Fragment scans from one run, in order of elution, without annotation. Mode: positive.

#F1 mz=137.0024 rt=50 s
[
1. 77.9892(82)
2. 78.9910(60)
3. 86.0026(171)
4. 86.9928(596)
5. 87.9256(57)
6. 95.0096(999)
7. 95.9988(725)
8. 99.0071(68)
9. 104.0141(367)
10. 116.0060(90)
]

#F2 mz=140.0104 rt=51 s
[
1. 78.9977(161)
2. 80.9928(134)
3. 91.9818(117)
4. 97.0063(999)
5. 99.0047(410)
6. 108.9912(120)
7. 111.0006(173)
8. 117.0170(245)
9. 124.9627(294)
10. 127.9503(102)
]

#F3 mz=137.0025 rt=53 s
[
1. 77.9876(219)
2. 86.0044(577)
3. 86.9925(916)
4. 95.0095(999)
5. 95.9985(924)
6. 97.0077(72)
7. 97.9969(56)
8. 99.0069(65)
9. 104.0147(611)
10. 105.0126(111)
]

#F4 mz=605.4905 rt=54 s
[
1. 152.9479(437)
2. 155.9357(111)
3. 170.9575(999)
4. 173.9438(96)
5. 188.9672(90)
6. 536.4835(125)
7. 545.4888(836)
8. 545.9948(175)
9. 565.9696(94)
10. 575.4948(109)
]

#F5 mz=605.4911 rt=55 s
[
1. 152.9476(412)
2. 155.9349(227)
3. 170.9583(999)
4. 173.9451(88)
5. 188.9660(122)
6. 536.4876(140)
7. 545.4913(729)
8. 545.9854(142)
9. 565.9631(118)
10. 575.4879(113)
]

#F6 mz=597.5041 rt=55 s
[
1. 170.9615(99)
2. 451.5063(113)
3. 453.9437(110)
4. 454.9406(109)
5. 519.4911(272)
6. 519.9937(112)
7. 528.4970(999)
8. 529.0052(269)
9. 537.5039(128)
10. 565.9622(158)
]

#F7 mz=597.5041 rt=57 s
[
1. 154.9915(131)
2. 170.9600(161)
3. 172.9995(142)
4. 498.9962(88)
5. 507.4972(168)
6. 519.4951(387)
7. 519.9922(118)
8. 528.4964(999)
9. 528.9991(126)
10. 537.5059(177)
]

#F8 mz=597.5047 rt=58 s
[
1. 110.9221(106)
2. 247.9310(120)
3. 451.4942(174)
4. 507.5041(128)
5. 519.4912(241)
6. 528.5014(999)
7. 529.0012(375)
8. 537.5132(190)
9. 545.9579(119)
10. 565.9676(114)
]

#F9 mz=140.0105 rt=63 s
[
1. 76.9618(227)
2. 78.9579(285)
3. 78.9965(551)
4. 80.9913(371)
5. 97.0083(887)
6. 99.0046(999)
7. 110.0114(210)
8. 124.9646(576)
9. 125.0029(481)
10. 127.9502(362)
]

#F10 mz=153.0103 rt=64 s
[
1. 78.9958(501)
2. 79.0217(230)
3. 97.0070(999)
4. 101.0130(697)
5. 104.9961(395)
6. 109.0111(394)
7. 110.0185(417)
8. 118.0195(231)
9. 140.9805(709)
10. 141.0170(826)
]

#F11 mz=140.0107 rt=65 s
[
1. 79.0154(134)
2. 80.9935(95)
3. 97.0077(999)
4. 98.9998(209)
5. 100.9918(132)
6. 109.0098(78)
7. 110.0096(111)
8. 110.9919(115)
9. 124.9671(283)
10. 126.9787(140)
]

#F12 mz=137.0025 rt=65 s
[
1. 76.9994(100)
2. 77.9870(110)
3. 86.0034(460)
4. 86.9932(633)
5. 95.0096(999)
6. 96.0005(685)
7. 104.0161(330)
8. 116.0074(245)
9. 116.9974(88)
10. 125.0106(89)
]

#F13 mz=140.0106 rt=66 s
[
1. 78.9987(272)
2. 96.9269(145)
3. 97.0071(999)
4. 99.0029(335)
5. 102.9930(90)
6. 110.0155(150)
7. 111.0059(90)
8. 124.9667(156)
9. 125.0020(104)
10. 127.9710(85)
]

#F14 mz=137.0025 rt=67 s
[
1. 77.9890(253)
2. 86.0026(340)
3. 86.9924(687)
4. 95.0093(999)
5. 95.9993(937)
6. 99.0072(89)
7. 104.0148(435)
8. 105.0150(125)
9. 116.0062(218)
10. 125.0106(180)
]

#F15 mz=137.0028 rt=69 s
[
1. 77.9873(174)
2. 86.0041(277)
3. 86.9930(769)
4. 95.0082(999)
5. 95.9978(469)
6. 97.0062(218)
7. 99.0099(94)
8. 104.0158(470)
9. 105.0033(95)
10. 116.0056(266)
]

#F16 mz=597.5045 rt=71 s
[
1. 154.9869(197)
2. 170.9591(128)
3. 173.0002(95)
4. 498.4877(139)
5. 507.5035(157)
6. 519.4930(178)
7. 528.4948(999)
8. 528.9968(145)
9. 529.4893(107)
10. 537.5082(211)
]

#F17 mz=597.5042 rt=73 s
[
1. 136.9755(220)
2. 152.9488(130)
3. 154.9861(178)
4. 170.9584(214)
5. 321.9426(117)
6. 498.4974(285)
7. 507.4966(150)
8. 528.5001(999)
9. 528.9897(158)
10. 537.5153(155)
]

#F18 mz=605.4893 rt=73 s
[
1. 137.9228(149)
2. 152.9471(639)
3. 155.9349(151)
4. 170.9581(926)
5. 173.9437(132)
6. 188.9674(189)
7. 247.9333(134)
8. 545.4908(999)
9. 545.9885(220)
10. 575.4919(173)
]

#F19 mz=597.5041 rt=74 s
[
1. 95.0084(67)
2. 154.9873(178)
3. 451.4933(104)
4. 507.5045(79)
5. 519.4914(228)
6. 528.4999(999)
7. 528.9981(227)
8. 545.9493(92)
9. 546.4635(103)
10. 565.9651(108)
]

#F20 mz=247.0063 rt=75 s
[
1. 124.9987(201)
2. 143.0121(506)
3. 143.9844(308)
4. 153.8963(229)
5. 159.0094(999)
6. 168.9187(220)
7. 168.9929(336)
8. 171.9058(251)
9. 186.9311(541)
10. 187.0025(536)
]

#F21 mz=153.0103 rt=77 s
[
1. 78.9971(782)
2. 97.0094(999)
3. 104.9957(239)
4. 108.9901(448)
5. 110.0062(220)
6. 118.0188(423)
7. 123.0060(539)
8. 140.9809(620)
9. 141.0183(762)
10. 141.9895(235)
]

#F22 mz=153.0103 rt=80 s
[
1. 78.9964(255)
2. 97.0078(999)
3. 101.0147(460)
4. 110.0177(122)
5. 118.0169(251)
6. 122.9673(119)
7. 123.0075(226)
8. 139.0016(129)
9. 140.9817(239)
10. 141.0170(268)
]

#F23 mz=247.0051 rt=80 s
[
1. 140.9972(326)
2. 143.0121(393)
3. 143.9850(264)
4. 153.8950(243)
5. 159.0078(999)
6. 168.9180(244)
7. 168.9914(474)
8. 171.9037(455)
9. 186.9285(445)
10. 187.0027(659)
]

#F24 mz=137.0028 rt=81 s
[
1. 76.9968(150)
2. 77.9884(287)
3. 86.9929(828)
4. 87.9973(145)
5. 95.0090(999)
6. 95.9988(781)
7. 97.0017(296)
8. 103.9833(101)
9. 104.0151(644)
10. 116.0063(260)
]

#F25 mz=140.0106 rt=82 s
[
1. 78.9970(528)
2. 88.9921(222)
3. 97.0076(935)
4. 99.0046(999)
5. 109.0111(255)
6. 118.9967(166)
7. 119.0141(199)
8. 124.9363(180)
9. 124.9721(191)
10. 125.0044(356)
]

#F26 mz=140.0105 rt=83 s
[
1. 78.9942(268)
2. 80.9922(92)
3. 81.0168(194)
4. 94.9756(82)
5. 97.0083(999)
6. 99.0035(555)
7. 108.9509(62)
8. 110.1278(138)
9. 110.9992(109)
10. 123.9554(86)
]

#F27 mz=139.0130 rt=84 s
[
1. 78.9962(561)
2. 79.0212(359)
3. 86.9674(92)
4. 88.9912(210)
5. 90.9841(118)
6. 97.0078(999)
7. 106.9725(97)
8. 108.9929(219)
9. 122.9531(87)
10. 122.9689(102)
]

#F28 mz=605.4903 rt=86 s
[
1. 152.9474(484)
2. 155.9334(132)
3. 170.9583(999)
4. 173.9456(95)
5. 188.9678(146)
6. 247.9327(80)
7. 545.4934(624)
8. 545.9874(138)
9. 566.4828(71)
10. 575.4921(93)
]

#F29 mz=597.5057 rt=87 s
[
1. 152.9486(81)
2. 154.9847(123)
3. 453.9492(106)
4. 498.4926(129)
5. 507.5089(207)
6. 519.4929(245)
7. 528.4980(999)
8. 528.9904(137)
9. 537.5027(109)
10. 545.4767(72)
]

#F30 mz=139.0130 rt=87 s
[
1. 78.9963(270)
2. 82.9964(109)
3. 88.9907(350)
4. 97.0080(999)
5. 97.9955(151)
6. 99.0043(161)
7. 104.9617(145)
8. 109.0101(160)
9. 118.0151(99)
10. 120.9902(83)
]

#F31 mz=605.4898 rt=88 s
[
1. 137.9255(164)
2. 152.9477(676)
3. 155.9345(218)
4. 170.9580(929)
5. 173.9427(135)
6. 188.9672(190)
7. 536.4888(139)
8. 545.4913(999)
9. 545.9907(211)
10. 575.4907(223)
]

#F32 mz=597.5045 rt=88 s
[
1. 170.9530(61)
2. 172.9935(86)
3. 498.4899(89)
4. 528.4953(999)
5. 528.9910(261)
6. 537.4974(200)
7. 545.4910(71)
8. 545.9316(79)
9. 545.9731(100)
10. 565.9626(123)
]

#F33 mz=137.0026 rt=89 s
[
1. 77.9873(266)
2. 86.0012(120)
3. 86.9929(913)
4. 95.0095(999)
5. 95.9998(639)
6. 96.9358(62)
7. 97.0022(142)
8. 104.0143(730)
9. 116.0057(150)
10. 134.0195(96)
]

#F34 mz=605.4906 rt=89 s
[
1. 137.9258(170)
2. 152.9482(496)
3. 155.9340(325)
4. 170.9578(999)
5. 173.9438(168)
6. 188.9681(202)
7. 545.4882(873)
8. 545.9861(201)
9. 565.9698(204)
10. 575.4942(149)
]

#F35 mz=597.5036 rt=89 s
[
1. 95.0119(120)
2. 136.9751(231)
3. 154.9832(220)
4. 170.9591(110)
5. 395.4803(100)
6. 519.4876(286)
7. 520.0007(251)
8. 528.4960(999)
9. 529.0009(183)
10. 529.5051(129)
]

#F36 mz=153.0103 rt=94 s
[
1. 78.9956(255)
2. 97.0067(999)
3. 100.9947(120)
4. 101.0143(134)
5. 118.0175(165)
6. 123.0096(148)
7. 132.0136(153)
8. 140.9798(151)
9. 141.0171(326)
10. 141.9864(182)
]

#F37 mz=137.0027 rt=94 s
[
1. 76.9977(222)
2. 77.9895(215)
3. 86.0029(370)
4. 86.9931(878)
5. 95.0092(999)
6. 96.0000(983)
7. 97.0035(106)
8. 99.0063(214)
9. 104.0156(581)
10. 116.9888(132)
]

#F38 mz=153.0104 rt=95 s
[
1. 78.9972(375)
2. 97.0087(999)
3. 101.0158(270)
4. 104.9967(80)
5. 109.0124(184)
6. 110.0209(171)
7. 118.0180(90)
8. 122.9690(68)
9. 123.0099(77)
10. 141.0169(273)
]

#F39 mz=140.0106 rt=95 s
[
1. 78.9957(411)
2. 80.9938(795)
3. 97.0074(999)
4. 99.0041(830)
5. 108.9756(355)
6. 110.0101(367)
7. 117.0128(467)
8. 120.0256(275)
9. 122.0204(309)
10. 124.9640(834)
]

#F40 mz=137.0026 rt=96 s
[
1. 74.9754(72)
2. 80.0302(75)
3. 86.0024(285)
4. 86.9918(586)
5. 95.0095(999)
6. 95.9983(530)
7. 97.0049(218)
8. 104.0129(234)
9. 116.0081(196)
10. 125.0121(62)
]

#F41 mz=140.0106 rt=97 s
[
1. 78.9972(472)
2. 79.0185(131)
3. 90.9876(98)
4. 97.0072(897)
5. 99.0032(999)
6. 101.9897(125)
7. 106.9573(95)
8. 108.9672(103)
9. 108.9950(151)
10. 124.9660(368)
]

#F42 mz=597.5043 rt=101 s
[
1. 136.9798(65)
2. 320.9157(66)
3. 507.5011(67)
4. 519.4955(162)
5. 520.0167(71)
6. 528.4953(999)
7. 529.0016(106)
8. 537.4996(182)
9. 545.4973(81)
10. 565.9713(191)
]

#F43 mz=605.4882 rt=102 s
[
1. 137.9232(134)
2. 152.9473(530)
3. 155.9354(257)
4. 170.9581(999)
5. 188.9690(142)
6. 247.9345(161)
7. 489.4807(142)
8. 545.4912(982)
9. 545.9937(179)
10. 575.4878(205)
]

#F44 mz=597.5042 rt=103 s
[
1. 136.9765(120)
2. 170.9586(128)
3. 451.4898(90)
4. 498.4954(99)
5. 519.4932(390)
6. 528.4962(999)
7. 529.0045(86)
8. 529.4946(95)
9. 537.4975(104)
10. 565.9660(100)
]

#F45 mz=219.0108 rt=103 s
[
1. 98.9978(146)
2. 125.9757(84)
3. 133.9616(79)
4. 134.9598(81)
5. 138.9990(85)
6. 140.9976(193)
7. 143.9309(173)
8. 143.9841(650)
9. 159.0083(999)
10. 219.0103(175)
]

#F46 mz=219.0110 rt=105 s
[
1. 97.0076(160)
2. 99.0052(99)
3. 105.0503(65)
4. 107.9906(70)
5. 122.9868(93)
6. 140.9938(128)
7. 143.9847(409)
8. 159.0067(999)
9. 161.0108(66)
10. 180.9382(70)
]

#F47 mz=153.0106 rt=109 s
[
1. 78.9963(513)
2. 90.9799(184)
3. 97.0073(999)
4. 101.0137(374)
5. 109.0144(176)
6. 118.0181(311)
7. 139.0007(448)
8. 140.9790(182)
9. 141.0179(384)
10. 141.9878(180)
]

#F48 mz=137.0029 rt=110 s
[
1. 77.9880(203)
2. 86.9934(999)
3. 95.0092(728)
4. 95.9985(553)
5. 99.0075(99)
6. 104.0139(534)
7. 108.0093(63)
8. 116.0072(135)
9. 122.0352(77)
10. 125.0100(81)
]

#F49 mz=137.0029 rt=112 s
[
1. 77.9880(97)
2. 86.0022(416)
3. 86.9927(999)
4. 95.0094(880)
5. 95.9985(929)
6. 104.0135(383)
7. 105.0057(91)
8. 108.0088(144)
9. 116.0070(180)
10. 125.0124(124)
]

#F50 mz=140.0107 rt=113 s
[
1. 78.9697(269)
2. 78.9966(469)
3. 88.9917(205)
4. 97.0089(728)
5. 99.0050(999)
6. 105.0115(182)
7. 106.9573(171)
8. 117.0162(224)
9. 122.9742(562)
10. 124.9614(376)
]

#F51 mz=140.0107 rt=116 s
[
1. 78.9979(194)
2. 91.9825(154)
3. 97.0084(999)
4. 99.0040(650)
5. 101.0089(129)
6. 106.0497(136)
7. 110.0104(254)
8. 117.0114(412)
9. 120.9951(142)
10. 124.9672(254)
]

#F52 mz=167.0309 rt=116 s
[
1. 97.0107(426)
2. 100.0019(819)
3. 101.0042(336)
4. 102.0002(999)
5. 108.0170(717)
6. 109.0039(436)
7. 134.9245(345)
8. 152.9300(289)
9. 153.9375(278)
10. 153.9572(389)
]

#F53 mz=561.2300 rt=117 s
[
1. 106.0650(321)
2. 162.0947(143)
3. 174.0921(999)
4. 190.0830(154)
5. 218.0809(243)
6. 317.1534(157)
7. 361.1426(155)
8. 379.1455(349)
9. 477.1870(184)
10. 543.2310(164)
]

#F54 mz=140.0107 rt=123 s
[
1. 78.9981(226)
2. 80.9919(394)
3. 97.0077(999)
4. 99.0039(361)
5. 99.0919(92)
6. 101.9966(320)
7. 122.0192(96)
8. 124.0248(109)
9. 124.9642(349)
10. 125.0005(541)
]

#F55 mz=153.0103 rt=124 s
[
1. 78.9964(343)
2. 79.0233(93)
3. 97.0075(999)
4. 101.0149(225)
5. 104.9945(107)
6. 110.0193(128)
7. 123.0077(107)
8. 132.0135(106)
9. 140.9772(89)
10. 141.0173(175)
]

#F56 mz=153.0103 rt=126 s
[
1. 78.9974(215)
2. 90.9498(116)
3. 97.0081(999)
4. 101.0147(368)
5. 104.9945(257)
6. 109.0109(201)
7. 110.0188(165)
8. 123.0069(249)
9. 140.9809(272)
10. 141.0157(274)
]

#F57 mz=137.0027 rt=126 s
[
1. 77.9871(277)
2. 86.0031(299)
3. 86.9929(841)
4. 95.0090(845)
5. 95.9990(999)
6. 97.0019(76)
7. 99.0062(109)
8. 104.0147(743)
9. 108.0132(105)
10. 116.0058(167)
]

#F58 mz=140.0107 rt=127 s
[
1. 78.9977(72)
2. 80.9930(247)
3. 88.9884(148)
4. 90.9858(105)
5. 97.0076(681)
6. 99.0037(999)
7. 108.9844(79)
8. 122.9679(69)
9. 124.9650(460)
10. 128.9958(124)
]

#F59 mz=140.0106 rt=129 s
[
1. 88.9936(225)
2. 97.0070(999)
3. 99.0025(583)
4. 101.9959(157)
5. 110.0100(315)
6. 119.0119(112)
7. 122.9666(111)
8. 124.9647(500)
9. 124.9915(119)
10. 126.9824(137)
]

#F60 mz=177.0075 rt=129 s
[
1. 86.0026(350)
2. 86.9956(170)
3. 95.0096(999)
4. 96.0066(463)
5. 97.0053(94)
6. 104.0149(491)
7. 116.0061(258)
8. 117.0048(193)
9. 118.0003(125)
10. 125.0134(96)
]

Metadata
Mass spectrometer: Maxis II HD Bruker q-TOF
Study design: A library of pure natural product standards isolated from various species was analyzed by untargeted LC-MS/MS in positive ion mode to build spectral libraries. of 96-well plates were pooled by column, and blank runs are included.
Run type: standard
Project: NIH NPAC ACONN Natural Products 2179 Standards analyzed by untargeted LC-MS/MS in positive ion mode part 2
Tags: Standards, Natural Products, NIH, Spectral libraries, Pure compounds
